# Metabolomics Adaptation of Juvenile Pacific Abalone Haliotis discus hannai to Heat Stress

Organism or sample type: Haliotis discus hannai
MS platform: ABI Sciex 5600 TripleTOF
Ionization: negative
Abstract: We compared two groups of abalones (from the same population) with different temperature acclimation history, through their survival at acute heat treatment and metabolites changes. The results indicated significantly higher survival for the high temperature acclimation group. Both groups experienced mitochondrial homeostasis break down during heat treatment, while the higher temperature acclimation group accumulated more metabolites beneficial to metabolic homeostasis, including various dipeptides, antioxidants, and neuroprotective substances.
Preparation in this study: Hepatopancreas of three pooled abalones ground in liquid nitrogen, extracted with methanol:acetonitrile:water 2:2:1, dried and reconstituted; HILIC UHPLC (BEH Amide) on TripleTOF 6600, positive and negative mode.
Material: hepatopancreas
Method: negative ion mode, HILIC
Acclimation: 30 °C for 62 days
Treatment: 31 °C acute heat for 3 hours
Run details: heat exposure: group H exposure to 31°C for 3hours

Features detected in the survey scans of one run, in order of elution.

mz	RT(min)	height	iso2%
773.420	8.12	2.3e3	-
885.337	8.12	1.3e3	-
890.311	8.13	4.7e3	11
887.339	8.13	2.9e3	-
665.249	8.13	1.9e3	12
516.357	8.18	1.6e3	-
145.105	8.20	4.4e3	-
372.235	8.20	1.3e3	-
273.158	8.22	2.5e3	-
258.166	8.24	4.7e3	-
229.130	8.24	1.8e3	-
483.342	8.25	3.5e3	-
343.240	8.25	1.3e3	-
342.220	8.26	1.5e3	-
1049.391	8.27	1.8e3	23
271.179	8.28	1.3e3	-
327.244	8.30	4.2e3	-
989.373	8.30	4.5e3	14
452.353	8.34	1.9e3	-
1151.431	8.38	4.6e3	17
369.268	8.41	2.9e3	-
313.228	8.41	1.4e3	-
370.252	8.42	1.1e4	-
243.146	8.43	6.3e3	-
356.236	8.43	4.9e3	-
502.349	8.43	2.6e3	-
448.262	8.43	1.5e3	-
515.354	8.49	1.3e4	-
432.267	8.50	1.3e4	-
386.248	8.50	1.4e3	-
202.036	8.51	1.5e3	-
530.345	8.53	2.1e3	-
446.247	8.57	1.4e3	-
166.991	8.60	3.5e3	-
217.013	8.63	5.5e3	-
516.355	8.87	1.8e3	-
214.155	9.23	1.6e3	-
292.905	9.24	1.5e3	-
194.915	9.26	4.6e3	-
175.000	9.33	2.6e3	-
203.032	9.45	1.3e3	-
201.035	9.45	7.0e3	-
144.073	9.49	1.9e3	-
156.951	9.51	1.6e3	-
141.023	9.53	6.2e3	-
173.965	9.53	2.6e3	-
313.946	9.53	1.8e3	-
136.943	9.54	6.0e3	-
155.954	9.54	2.3e3	-
451.351	9.55	7.7e3	-
233.935	9.55	1.4e3	-
285.196	9.57	4.6e3	-
511.375	9.57	3.1e3	-
225.171	9.58	1.3e4	-
232.936	9.58	8.5e3	-
174.962	9.58	1.6e3	-
197.003	9.60	2.8e3	-
256.179	9.60	1.6e3	-
487.330	9.61	4.5e3	33
292.905	9.65	2.5e3	-
336.914	9.89	3.1e3	-
300.967	9.92	3.5e3	-
241.228	10.06	1.6e3	-
258.934	10.07	8.6e3	-
259.933	10.09	1.6e3	-
198.963	10.15	1.7e3	-
339.943	10.18	2.7e3	-
249.987	10.22	2.2e3	-
309.186	10.28	1.8e3	-
297.061	10.39	3.4e3	-
188.948	10.44	1.3e3	-
297.061	10.48	3.3e3	-
294.194	10.48	1.4e3	-
371.084	10.53	1.3e3	-
188.948	10.63	1.3e3	-
331.283	10.64	1.3e3	-
326.203	10.66	4.3e3	-
263.001	10.67	2.6e3	-
74.994	10.72	1.3e3	-
340.222	10.74	2.2e3	-
221.162	10.76	1.7e3	-
275.944	10.78	3.5e3	-
297.061	10.78	3.1e3	-
207.021	10.82	1.8e3	-
299.041	10.87	1.5e3	-
189.006	10.88	1.3e3	-
313.182	10.89	1.4e3	-
261.149	10.91	1.8e3	-
331.283	10.91	1.5e3	-
241.167	10.92	3.1e3	-
285.197	10.92	1.8e3	-
263.000	10.93	3.0e3	-
236.116	10.94	2.0e3	-
313.179	10.95	1.8e3	-
249.987	10.97	2.4e3	-
298.170	10.97	2.0e3	-
100.930	11.02	1.6e3	-
271.017	11.06	1.5e3	-
119.981	11.06	1.4e3	-
253.229	11.08	1.7e3	-
140.992	11.08	1.6e3	-
189.006	11.10	1.5e3	-
271.015	11.10	1.4e3	-
298.170	11.12	2.0e3	-
271.017	11.12	1.6e3	-
221.163	11.13	2.0e3	-
327.195	11.14	1.8e3	-
294.193	11.16	2.3e3	-
119.981	11.16	1.5e3	-
297.060	11.21	2.3e3	-
281.978	11.23	1.7e3	-
250.157	11.23	3.9e3	-
241.167	11.23	3.1e3	-
253.229	11.24	1.8e3	-
266.164	11.25	1.5e3	-
327.194	11.28	2.1e3	-
327.197	11.29	2.1e3	-
241.166	11.29	3.3e3	-
270.195	11.29	2.5e3	-
185.163	11.31	1.7e3	-
250.155	11.35	3.5e3	-
241.167	11.38	3.2e3	-
241.166	11.42	3.4e3	-
297.061	11.42	1.7e3	-
263.147	11.44	1.3e3	-
270.195	11.46	2.8e3	-
313.180	11.46	1.8e3	-
241.228	11.47	3.3e3	-
98.959	11.50	1.5e3	-
228.215	11.50	1.4e3	-
297.060	11.52	1.9e3	-
236.116	11.52	1.9e3	-
241.167	11.58	2.7e3	-
297.061	11.59	1.8e3	-
270.193	11.60	2.7e3	-
281.978	11.62	1.4e3	-
297.061	11.65	1.5e3	-
253.229	11.66	2.0e3	-
248.090	11.70	2.5e3	-
185.164	11.71	1.5e3	-
297.061	11.73	1.8e3	-
253.229	11.74	2.1e3	-
241.228	11.79	3.3e3	-
98.959	11.81	1.4e3	-
248.092	11.82	2.6e3	-
100.930	11.83	1.3e3	-
487.329	11.84	1.5e3	-
241.229	11.84	3.2e3	-
281.978	11.84	1.5e3	-
249.987	11.87	2.0e3	-
263.147	11.88	1.4e3	-
241.167	11.91	2.9e3	-
514.345	11.95	1.6e3	-
